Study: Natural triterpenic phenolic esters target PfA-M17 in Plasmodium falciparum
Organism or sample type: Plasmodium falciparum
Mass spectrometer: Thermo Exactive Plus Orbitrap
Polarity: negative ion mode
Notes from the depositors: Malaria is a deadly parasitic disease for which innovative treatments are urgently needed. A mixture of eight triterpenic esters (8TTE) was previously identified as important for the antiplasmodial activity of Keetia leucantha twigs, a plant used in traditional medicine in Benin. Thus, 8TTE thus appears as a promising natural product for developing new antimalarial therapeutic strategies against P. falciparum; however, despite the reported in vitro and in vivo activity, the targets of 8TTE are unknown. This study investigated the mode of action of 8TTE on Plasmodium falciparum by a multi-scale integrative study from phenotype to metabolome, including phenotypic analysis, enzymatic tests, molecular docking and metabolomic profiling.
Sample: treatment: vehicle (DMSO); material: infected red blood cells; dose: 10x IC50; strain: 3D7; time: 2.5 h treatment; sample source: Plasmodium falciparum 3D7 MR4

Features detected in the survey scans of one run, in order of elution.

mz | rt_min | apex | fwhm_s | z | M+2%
855.786 | 21.53 | 3.2e6 | 4 | 1 | 14
533.413 | 21.53 | 2.3e6 | 6 | 1 | 5
532.417 | 21.53 | 1.1e6 | 6 | - | -
503.423 | 21.53 | 7.2e5 | 5 | 1 | -
509.392 | 21.53 | 4.4e5 | 6 | - | -
346.240 | 21.54 | 1.1e6 | 5 | 1 | -
286.238 | 21.56 | 1.2e6 | 6 | 1 | -
409.235 | 21.56 | 8.7e5 | 5 | 1 | -
324.254 | 21.58 | 1.2e6 | 6 | 1 | -
338.270 | 21.58 | 9.1e5 | 6 | 1 | -
373.270 | 21.58 | 7.9e5 | 5 | 1 | 15
266.212 | 21.59 | 5.3e5 | 6 | 1 | -
509.287 | 21.60 | 3.0e6 | 9 | 1 | 5
354.264 | 21.60 | 6.0e5 | 10 | - | -
379.296 | 21.61 | 5.1e5 | 7 | 1 | -
399.286 | 21.63 | 5.3e5 | 7 | 1 | -
475.391 | 21.64 | 3.3e6 | 5 | 1 | 4
455.421 | 21.64 | 1.1e6 | 5 | 1 | -
474.395 | 21.64 | 8.6e5 | 5 | - | -
519.398 | 21.64 | 8.2e5 | 5 | 1 | -
518.402 | 21.64 | 4.4e5 | 5 | - | -
428.312 | 21.65 | 2.5e6 | 6 | 1 | -
435.322 | 21.65 | 6.5e5 | 6 | 1 | -
272.223 | 21.66 | 1.0e6 | 5 | 1 | -
459.335 | 21.66 | 6.4e5 | 6 | 1 | 29
421.306 | 21.66 | 6.4e5 | 6 | 1 | -
423.358 | 21.66 | 4.6e5 | 6 | 1 | -
359.291 | 21.69 | 2.9e6 | 13 | 1 | -
299.270 | 21.69 | 1.3e6 | 13 | - | -
445.328 | 21.69 | 4.9e5 | 6 | 1 | -
492.405 | 21.71 | 4.7e5 | 7 | 1 | -
524.277 | 21.71 | 6.3e5 | 5 | 1 | -
500.278 | 21.73 | 4.5e6 | 5 | 1 | 5
385.343 | 21.73 | 2.0e6 | 5 | 1 | -
476.278 | 21.73 | 1.3e6 | 6 | 1 | -
321.210 | 21.73 | 9.3e5 | 5 | 1 | -
578.345 | 21.73 | 8.5e5 | 6 | 1 | -
382.296 | 21.74 | 6.2e5 | 6 | 1 | -
468.332 | 21.74 | 6.1e5 | 7 | 1 | -
385.307 | 21.75 | 8.7e5 | 6 | 1 | -
469.400 | 21.75 | 6.5e5 | 6 | 1 | -
435.251 | 21.77 | 4.6e5 | 6 | 1 | -
570.321 | 21.77 | 4.6e5 | 10 | 1 | -
521.395 | 21.78 | 1.1e6 | 6 | 1 | -
484.375 | 21.78 | 8.9e5 | 6 | 1 | -
334.238 | 21.80 | 1.2e6 | 6 | 1 | -
497.288 | 21.81 | 4.6e5 | 6 | 1 | -
485.359 | 21.82 | 1.9e6 | 5 | 1 | 5
406.343 | 21.82 | 9.3e5 | 9 | 1 | -
455.349 | 21.82 | 7.9e5 | 7 | 1 | -
434.290 | 21.82 | 6.5e5 | 7 | 1 | -
543.295 | 21.84 | 2.5e6 | 5 | 1 | 7
384.254 | 21.84 | 8.4e5 | 5 | 1 | -
638.330 | 21.84 | 4.7e5 | 6 | 1 | -
455.385 | 21.85 | 1.6e6 | 25 | 1 | 5
373.306 | 21.87 | 4.4e5 | 7 | 1 | -
498.354 | 21.88 | 5.7e5 | 6 | 1 | -
411.322 | 21.89 | 3.4e6 | 6 | 1 | 3
415.353 | 21.89 | 2.0e6 | 6 | 1 | -
317.211 | 21.89 | 7.1e5 | 25 | - | -
428.385 | 21.89 | 5.8e5 | 3 | - | -
488.411 | 21.90 | 3.1e6 | 6 | - | -
855.786 | 21.90 | 2.8e6 | 5 | 1 | 16
533.413 | 21.90 | 2.0e6 | 7 | 1 | 5
503.422 | 21.90 | 5.9e5 | 6 | 1 | -
413.338 | 21.90 | 5.1e5 | 8 | 1 | -
532.417 | 21.91 | 1.0e6 | 6 | - | -
463.366 | 21.91 | 4.3e5 | 6 | 1 | 29
765.682 | 21.92 | 9.5e5 | 4 | 1 | 13
337.285 | 21.92 | 6.1e5 | 6 | 1 | -
471.379 | 21.93 | 2.0e6 | 7 | 1 | 5
783.692 | 21.93 | 1.1e6 | 5 | 1 | 11
313.238 | 21.93 | 7.0e5 | 6 | 1 | -
427.406 | 21.93 | 5.9e5 | 3 | - | -
599.319 | 21.93 | 5.8e5 | 6 | 1 | -
400.306 | 21.93 | 3.0e6 | 6 | 1 | 3
391.273 | 21.93 | 2.6e6 | 5 | 1 | 32
447.335 | 21.93 | 1.3e6 | 6 | 1 | 82
669.397 | 21.93 | 1.0e6 | 6 | 1 | -
339.301 | 21.93 | 6.0e5 | 6 | 1 | -
443.348 | 21.94 | 4.4e5 | 7 | 1 | -
483.379 | 21.95 | 1.1e6 | 6 | 1 | -
552.272 | 21.95 | 8.1e5 | 6 | 1 | -
395.364 | 21.96 | 6.5e5 | 7 | 1 | -
429.332 | 21.96 | 6.3e5 | 6 | 1 | -
500.277 | 21.97 | 1.8e6 | 6 | 1 | 6
489.277 | 21.99 | 7.1e5 | 5 | 1 | -
370.259 | 21.99 | 6.4e5 | 6 | 1 | -
497.395 | 21.99 | 6.4e5 | 7 | 1 | -
476.277 | 22.00 | 8.7e5 | 6 | 1 | -
578.345 | 22.00 | 6.7e5 | 6 | 1 | -
466.364 | 22.01 | 7.4e5 | 6 | 1 | -
395.291 | 22.01 | 4.6e5 | 8 | 1 | -
354.264 | 22.02 | 6.9e5 | 9 | 1 | -
526.293 | 22.03 | 1.1e6 | 6 | 1 | -
511.303 | 22.03 | 6.2e5 | 6 | 1 | -
568.505 | 22.09 | 6.0e5 | 18 | 1 | -
387.322 | 22.11 | 7.4e5 | 13 | - | -
357.312 | 22.11 | 6.2e5 | 12 | 1 | -
554.345 | 22.14 | 9.1e5 | 6 | 1 | -
452.278 | 22.14 | 4.8e5 | 6 | 1 | -
526.458 | 22.16 | 1.6e6 | 8 | 1 | 5
457.401 | 22.16 | 1.0e6 | 8 | 1 | 11
469.437 | 22.16 | 6.1e5 | 5 | 1 | -
492.405 | 22.17 | 8.1e5 | 12 | 1 | -
441.369 | 22.20 | 1.2e6 | 8 | 1 | -
289.219 | 22.20 | 4.7e5 | 5 | 1 | -
326.270 | 22.21 | 8.4e5 | 6 | 1 | -
417.325 | 22.21 | 6.0e5 | 7 | 1 | 28
381.348 | 22.21 | 4.6e5 | 7 | 1 | -
524.334 | 22.22 | 1.4e6 | 7 | 1 | 6
301.217 | 22.23 | 7.3e5 | 5 | 1 | -
299.201 | 22.23 | 6.6e5 | 5 | 1 | -
654.361 | 22.24 | 4.6e5 | 7 | 1 | -
448.306 | 22.28 | 3.2e6 | 5 | 1 | 4
337.286 | 22.28 | 9.2e5 | 6 | 1 | -
526.293 | 22.29 | 5.5e5 | 6 | 1 | -
447.335 | 22.30 | 2.3e6 | 6 | 1 | 28
277.217 | 22.30 | 1.7e6 | 6 | 1 | -
345.275 | 22.31 | 3.9e6 | 6 | 1 | 2
400.306 | 22.31 | 1.8e6 | 6 | 1 | 4
554.288 | 22.31 | 9.2e5 | 6 | 1 | -
372.254 | 22.33 | 6.4e5 | 6 | 1 | -
395.364 | 22.33 | 4.8e5 | 8 | 1 | -
469.400 | 22.34 | 5.1e5 | 7 | 1 | -
401.338 | 22.35 | 4.8e5 | 7 | 1 | -
457.400 | 22.37 | 2.1e6 | 7 | 1 | 4
445.320 | 22.39 | 5.7e5 | 6 | 1 | 28
469.364 | 22.40 | 1.9e6 | 6 | 1 | 4
466.364 | 22.40 | 5.9e5 | 6 | 1 | -
385.343 | 22.43 | 4.3e5 | 7 | 1 | -
